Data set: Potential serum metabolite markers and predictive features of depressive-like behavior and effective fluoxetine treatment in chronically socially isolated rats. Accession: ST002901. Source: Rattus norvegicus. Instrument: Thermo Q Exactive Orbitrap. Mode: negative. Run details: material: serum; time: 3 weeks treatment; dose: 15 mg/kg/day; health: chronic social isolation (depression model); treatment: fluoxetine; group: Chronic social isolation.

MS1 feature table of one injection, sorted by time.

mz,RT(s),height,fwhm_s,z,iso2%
169.088,61,1.0e5,17,-,-
239.129,61,8.6e4,10,-,-
140.037,61,6.5e4,20,-,-
191.021,61,5.7e4,24,-,-
435.275,61,5.4e4,17,-,-
79.955,61,5.2e4,17,-,-
161.047,61,4.9e4,20,-,-
155.875,61,3.8e4,42,-,-
198.024,61,3.5e4,31,-,-
291.066,64,4.5e5,14,-,-
126.937,64,4.3e5,14,-,-
162.840,64,3.7e5,13,-,-
66.010,64,3.5e5,10,-,-
116.909,64,3.5e5,14,-,-
118.905,64,3.3e5,10,-,-
92.035,64,3.1e5,17,-,-
128.934,64,2.9e5,14,-,-
116.930,64,2.7e5,28,-,-
96.010,64,2.1e5,20,-,-
857.519,64,1.8e5,10,-,-
135.972,64,1.6e5,17,-,-
115.922,64,1.5e5,17,-,-
75.009,64,1.4e5,17,-,-
201.803,64,1.3e5,17,-,-
120.903,64,1.1e5,17,-,-
131.036,64,9.5e4,20,-,-
117.021,64,5.8e4,10,-,-
160.898,64,5.7e4,27,-,-
134.896,68,4.2e5,17,-,-
372.070,68,2.7e5,14,-,-
183.005,68,1.8e5,14,-,-
146.967,68,1.1e5,18,-,-
166.016,68,8.6e4,17,-,-
254.080,68,4.6e4,14,-,-
61.990,68,1.9e4,14,-,-
311.223,71,4.9e5,11,-,-
138.021,71,3.5e5,14,-,-
201.057,75,4.4e5,14,-,-
398.218,75,2.5e5,14,-,-
181.088,75,2.2e5,10,-,-
485.282,75,1.1e5,10,-,-
281.099,75,9.0e4,18,-,-
173.119,75,4.8e4,14,-,-
261.044,75,4.2e4,11,-,-
172.041,75,4.1e4,14,-,-
219.107,75,3.5e4,14,-,-
221.013,75,3.2e4,14,-,-
62.985,75,1.3e4,14,-,-
281.012,78,1.6e5,14,-,-
215.130,78,1.6e5,10,-,-
179.072,78,1.2e5,20,-,-
195.031,78,1.0e5,14,-,-
253.145,78,3.0e4,10,-,-
63.993,78,2.5e4,24,-,-
141.925,78,2.3e4,17,-,-
140.988,78,2.1e4,18,-,-
126.906,78,1.9e4,14,-,-
514.284,78,1.7e4,18,-,-
118.017,78,1.7e4,17,-,-
271.228,82,4.9e5,10,-,-
437.291,82,4.7e5,14,-,-
201.114,82,4.5e5,14,-,-
351.218,82,2.4e5,17,-,-
145.088,82,1.7e5,14,-,-
163.041,82,1.4e5,29,-,-
125.098,82,1.3e5,10,-,-
375.217,82,1.3e5,14,-,-
183.103,82,1.1e5,17,-,-
225.114,82,1.1e5,10,-,-
199.135,82,1.1e5,10,-,-
199.098,82,1.0e5,14,-,-
227.130,82,8.6e4,14,-,-
213.114,82,7.5e4,14,-,-
233.013,82,6.5e4,14,-,-
243.124,82,6.3e4,17,-,-
269.140,82,5.9e4,14,-,-
211.135,82,5.9e4,17,-,-
391.213,82,5.4e4,14,-,-
377.234,82,5.1e4,14,-,-
403.190,82,3.8e4,14,-,-
235.028,82,3.5e4,14,-,-
119.026,82,1.3e4,21,-,-
60.246,85,3.4e5,10,-,-
154.052,85,2.4e5,20,-,-
83.025,85,2.0e5,36,-,-
125.930,85,1.8e5,26,-,-
121.011,85,1.6e5,10,-,-
215.093,85,9.5e4,23,-,-
271.155,85,3.7e4,10,-,-
134.866,88,1.6e5,36,-,-
121.031,92,5.1e5,16,-,-
93.010,92,2.3e5,19,-,-
120.902,95,4.4e5,13,-,-
135.031,95,4.3e5,13,-,-
217.072,95,3.9e5,16,-,-
79.956,95,2.7e5,16,-,-
156.068,95,2.3e5,23,-,-
160.898,95,1.7e5,16,-,-
217.109,95,1.7e5,19,-,-
197.809,95,1.5e5,30,-,-
143.036,95,1.5e5,16,-,-
162.983,95,1.4e5,13,-,-
84.991,95,1.2e5,26,-,-
195.812,95,1.2e5,19,-,-
160.041,98,5.0e5,10,-,-
126.937,98,4.1e5,29,-,-
162.895,98,1.6e5,16,-,-
203.093,98,1.2e5,26,-,-
128.037,98,9.9e4,23,-,-
89.048,101,3.0e5,39,-,-
134.896,101,3.0e5,29,-,-
136.893,101,7.4e4,32,-,-
225.044,104,3.7e5,13,-,-
221.013,104,1.6e5,26,-,-
351.054,104,1.5e5,13,-,-
142.052,104,1.4e5,16,-,-
274.112,104,1.3e5,13,-,-
885.551,104,1.1e5,49,-,-
389.091,108,3.5e5,10,-,-
324.001,108,2.9e5,23,1,-
335.023,108,2.6e5,10,-,-
188.950,108,2.2e5,23,-,-
100.935,108,2.0e5,36,-,-
85.030,108,1.6e5,26,-,-
303.081,108,1.2e5,13,-,-
115.922,108,9.9e4,16,-,-
101.026,108,9.7e4,13,-,-
136.864,108,5.3e4,16,-,-
262.075,111,2.0e5,10,-,-
216.088,111,1.8e5,13,-,-
201.039,111,5.6e4,16,-,-
157.013,111,4.9e4,16,-,-
857.518,111,3.7e4,33,-,-
161.047,114,3.5e5,13,-,-
73.029,114,2.5e5,23,-,-
89.035,114,1.2e5,52,-,-
130.052,118,3.3e5,13,-,-
429.195,118,2.0e5,16,-,-
160.041,118,1.9e5,13,-,-
353.034,118,1.4e5,13,-,-
248.096,118,1.1e5,13,-,-
258.044,118,1.1e5,10,-,-
127.016,118,8.8e4,10,-,-
89.015,118,8.8e4,23,-,-
289.038,118,8.1e4,10,-,-
279.000,118,5.8e4,20,-,-
293.016,118,5.5e4,13,-,-
243.033,121,3.8e5,13,1,-
216.945,121,3.6e5,10,-,-
231.033,121,3.1e5,13,-,-
152.987,121,2.8e5,13,-,-
236.096,121,2.5e5,10,-,-
99.010,121,1.8e5,10,-,-
172.955,121,1.5e5,13,-,-
177.024,121,1.4e5,20,-,-
274.039,121,1.4e5,13,-,-
233.013,121,1.1e5,10,-,-
192.982,121,7.6e4,13,-,-
373.132,121,6.7e4,13,-,-
73.027,121,6.3e4,10,-,-
482.294,121,6.0e4,16,-,-
278.923,121,3.8e4,23,-,-
276.018,121,3.7e4,23,-,-
73.046,121,3.6e4,13,-,-
117.016,124,4.1e5,13,-,-
257.028,124,3.2e5,16,-,-
73.032,124,7.6e4,13,-,-
117.013,124,5.5e4,16,-,-
260.060,127,3.9e4,13,-,-
292.122,127,2.5e4,23,-,-
309.174,127,1.7e4,26,-,-
91.004,131,3.5e5,62,-,-
250.072,131,2.8e5,13,-,-
653.301,131,7.4e4,16,-,-
320.117,131,5.8e4,20,-,-
173.027,131,5.4e4,13,-,-
159.898,131,2.6e4,13,-,-
122.001,131,2.4e4,75,-,-
139.998,131,1.8e4,13,-,-
74.025,134,1.2e5,13,-,-
201.998,134,7.4e4,23,-,-
158.902,134,7.3e4,13,-,-
309.007,134,6.2e4,20,-,-
146.967,134,4.0e4,36,-,-
280.920,134,3.6e4,26,-,-
182.875,134,3.1e4,16,-,-
162.024,134,2.8e4,10,-,-
197.985,134,2.4e4,13,-,-
180.880,137,2.4e5,26,-,-
216.982,137,1.9e5,13,-,-
137.026,137,1.3e5,20,-,-
144.031,137,7.8e4,17,-,-
248.060,137,5.6e4,13,-,-
174.078,137,5.1e4,10,-,-
155.908,137,3.7e4,13,-,-
149.026,137,3.0e4,10,-,-
289.002,137,1.9e4,20,-,-
231.034,140,2.9e5,10,-,-
96.961,140,1.8e5,13,-,-
317.091,140,1.1e5,10,-,-
